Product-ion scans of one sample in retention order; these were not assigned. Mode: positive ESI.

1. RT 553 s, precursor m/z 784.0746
strong (>30%): 737.512 429.289 389.258 234.179 233.177 215.146 175.134 117.093
medium (5-30%): 679.469 646.432 603.424 545.382 505.334 447.300 417.249 362.757 341.265 313.193 291.220 273.193 271.163 244.166 186.125 177.140 176.139 162.909 157.110 140.959

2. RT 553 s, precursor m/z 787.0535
strong (>30%): 787.051
medium (5-30%): 785.539 447.302 313.198 233.181 186.127 175.138 117.094
weak (<5%): 780.362 771.146 765.393 745.014 738.514 727.477 720.505 680.476 662.569 603.413 444.113 430.998 429.289 389.251 357.153 257.193 255.161 234.178 216.147 215.148 184.892 177.140 176.144 173.123 159.108 157.109 102.114 87.048

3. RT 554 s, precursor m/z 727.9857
strong (>30%): 727.985
medium (5-30%): 725.991 725.506 708.467 706.492 704.628 704.476 698.436 675.963 669.428 648.916 647.936 647.413 646.424 640.919 551.540 531.337 483.466 475.296 418.250 417.252 387.292 360.210 341.193 337.117 255.156 232.872 203.127 200.124 173.065 157.126 120.081 117.095 88.051 87.048 86.998

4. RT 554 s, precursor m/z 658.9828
strong (>30%): 657.443 656.497 656.427 641.432 640.441 611.638 587.428 530.245 527.374 467.819 348.126 325.090 313.207 296.198 284.811 273.200 262.983 259.164 239.994 226.231 216.922 216.167 215.172 204.063 184.893 175.016 159.131 157.131 156.961 155.035 135.106 117.120 117.095 115.075 107.969 87.046

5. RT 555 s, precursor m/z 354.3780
strong (>30%): 354.378 284.299
medium (5-30%): 285.303
weak (<5%): 186.189 158.159 144.140 109.102 102.093 97.067 91.057

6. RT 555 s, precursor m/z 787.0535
strong (>30%): 787.052
medium (5-30%): 785.538 778.549 680.463 564.391 488.327 389.258 359.251 313.203 285.818 244.163 233.183 176.140 175.134 117.093
weak (<5%): 703.646 679.472 505.344 487.394 447.297 356.818 291.214 201.128 186.128 158.049 124.087 115.077

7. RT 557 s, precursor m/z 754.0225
strong (>30%): 261.177 203.131 200.122 145.088 87.047
medium (5-30%): 733.992 733.494 694.802 591.375 475.288 417.242 377.262 341.198 319.213 291.221 287.688 261.141 258.164 233.182 204.128 186.127 175.133 171.108 159.145 157.136 146.089 117.093 115.078 97.067 67.047

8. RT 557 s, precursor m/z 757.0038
strong (>30%): 757.004
medium (5-30%): 733.999 733.496 707.461 533.331 475.289 417.250 359.208 341.197 261.168 203.130 200.124 145.090 87.046
weak (<5%): 748.500 734.498 649.407 534.339 399.243 319.211 255.154 217.056 204.132 175.132 133.091 118.094 117.091 100.089 88.053

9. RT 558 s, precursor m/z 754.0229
strong (>30%): 203.127 87.047
medium (5-30%): 747.485 734.484 733.996 733.502 727.467 708.471 707.468 689.457 656.437 591.383 533.334 476.292 475.296 437.249 429.284 417.248 319.216 301.173 261.171 255.157 233.173 215.146 200.124 175.134 145.087 118.093 117.093 101.097 99.082

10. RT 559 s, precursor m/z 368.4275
strong (>30%): 368.427 284.297
medium (5-30%): 366.376 366.317 349.322 335.896 325.342 324.371 304.020 300.795 285.789 285.298 285.017 270.124 256.267 251.021 231.011 215.100 214.212 211.948 210.086 203.049 202.067 198.858 189.948 189.078 185.027 184.893 184.206 183.184 166.175 158.115 140.962 116.011 109.076 69.922

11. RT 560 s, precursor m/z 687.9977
strong (>30%): 686.439 685.443 677.046 669.947 669.442 621.401 549.436 527.361 466.234 413.265 371.250 342.773 325.969 302.905 302.822 292.254 273.214 265.197 242.850 234.182 233.174 224.174 218.892 216.122 205.110 157.123 136.916 117.093 99.084 81.076

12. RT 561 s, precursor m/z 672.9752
strong (>30%): 671.468 670.943 670.625 670.482 669.944 669.428 654.071 653.349 652.947 652.447 647.939 614.291 533.331 509.290 428.777 388.417 371.245 282.846 233.173 231.087 227.214 224.019 215.168 197.116 184.894 177.114 176.068 175.135 173.119 157.125 140.955 137.135 134.072 115.077 114.892 99.083

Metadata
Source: Staphylococcus aureus
MS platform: maxis
Preparation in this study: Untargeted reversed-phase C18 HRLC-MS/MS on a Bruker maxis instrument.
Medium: RPMI
Project: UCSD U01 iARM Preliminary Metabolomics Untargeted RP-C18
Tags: UCSD U01
Accession: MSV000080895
